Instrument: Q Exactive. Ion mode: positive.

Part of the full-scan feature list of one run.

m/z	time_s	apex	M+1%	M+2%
265.103	494	1.6e5	-	-
261.061	494	1.5e5	-	-
472.168	494	1.1e5	-	-
209.049	494	7.1e4	-	-
218.077	494	7.1e4	-	-
391.065	494	6.9e4	-	-
241.067	494	6.8e4	-	-
413.108	494	6.7e4	-	-
362.071	494	6.5e4	-	-
147.055	494	5.7e4	-	-
325.092	494	5.5e4	-	-
407.098	494	4.2e4	-	-
198.076	494	4.2e4	-	-
344.090	496	2.1e5	-	-
186.076	496	1.9e5	-	-
276.195	496	1.9e5	-	-
279.071	496	1.8e5	-	-
410.129	496	1.1e5	-	-
326.125	496	1.1e5	-	-
161.056	496	1.0e5	-	-
214.071	496	9.6e4	-	-
356.118	496	9.1e4	-	-
390.084	496	9.0e4	-	-
189.040	496	8.2e4	-	-
140.071	496	6.6e4	-	-
212.013	496	6.1e4	-	-
164.144	496	5.8e4	-	-
498.126	496	5.3e4	-	-
235.081	496	5.3e4	-	-
413.062	497	2.9e5	-	-
143.045	497	2.2e5	-	-
248.076	497	2.1e5	-	-
201.051	497	2.0e5	-	-
336.092	497	2.0e5	-	-
263.057	497	1.7e5	-	-
366.139	497	1.6e5	-	-
294.082	497	1.4e5	-	-
275.087	497	1.3e5	-	-
382.115	497	9.1e4	-	-
285.013	497	8.8e4	-	-
242.087	497	8.5e4	-	-
412.066	497	7.6e4	-	-
368.098	497	7.3e4	-	-
222.061	497	6.9e4	-	-
171.029	497	6.4e4	-	-
99.055	497	6.2e4	-	-
200.041	497	6.0e4	-	-
476.087	497	5.9e4	-	-
282.070	497	5.8e4	-	-
306.081	497	5.7e4	-	-
273.108	497	5.5e4	-	-
237.196	497	5.1e4	-	-
328.104	497	4.9e4	-	-
385.113	497	4.9e4	-	-
292.066	497	4.9e4	-	-
488.070	497	4.8e4	-	-
152.057	497	4.6e4	-	-
150.076	497	4.6e4	-	-
122.081	497	4.0e4	-	-
332.064	499	4.1e5	-	-
227.103	499	2.5e5	-	-
98.984	499	2.5e5	-	-
305.110	499	2.3e5	-	-
245.113	499	2.0e5	-	-
386.109	499	2.0e5	-	-
235.062	499	1.8e5	-	-
458.077	499	1.3e5	-	-
340.104	499	1.1e5	-	-
220.082	499	9.4e4	-	-
334.982	499	8.5e4	-	-
369.094	499	7.7e4	-	-
410.041	499	7.3e4	-	-
315.038	499	5.9e4	-	-
352.055	499	5.5e4	-	-
390.096	500	4.3e5	-	-
442.117	500	4.0e5	17	-
319.009	500	3.9e5	-	-
295.051	500	3.0e5	16	-
337.019	500	2.8e5	-	-
160.061	500	9.9e4	-	-
411.104	500	9.7e4	-	-
335.085	500	9.2e4	-	-
129.035	500	9.1e4	-	-
455.046	500	7.8e4	-	-
316.113	500	7.7e4	-	-
311.028	500	6.1e4	-	-
408.107	500	5.7e4	-	-
223.027	500	4.4e4	-	-
447.072	502	2.3e5	-	-
336.078	502	1.6e5	-	-
206.066	502	1.3e5	-	-
284.294	502	1.1e5	-	-
472.240	502	1.1e5	-	-
495.139	502	8.0e4	-	-
224.076	502	7.5e4	-	-
189.057	502	5.4e4	-	-
320.097	503	1.7e5	-	-
102.128	503	1.5e5	-	-
328.087	503	1.5e5	-	-
280.070	503	1.4e5	-	-
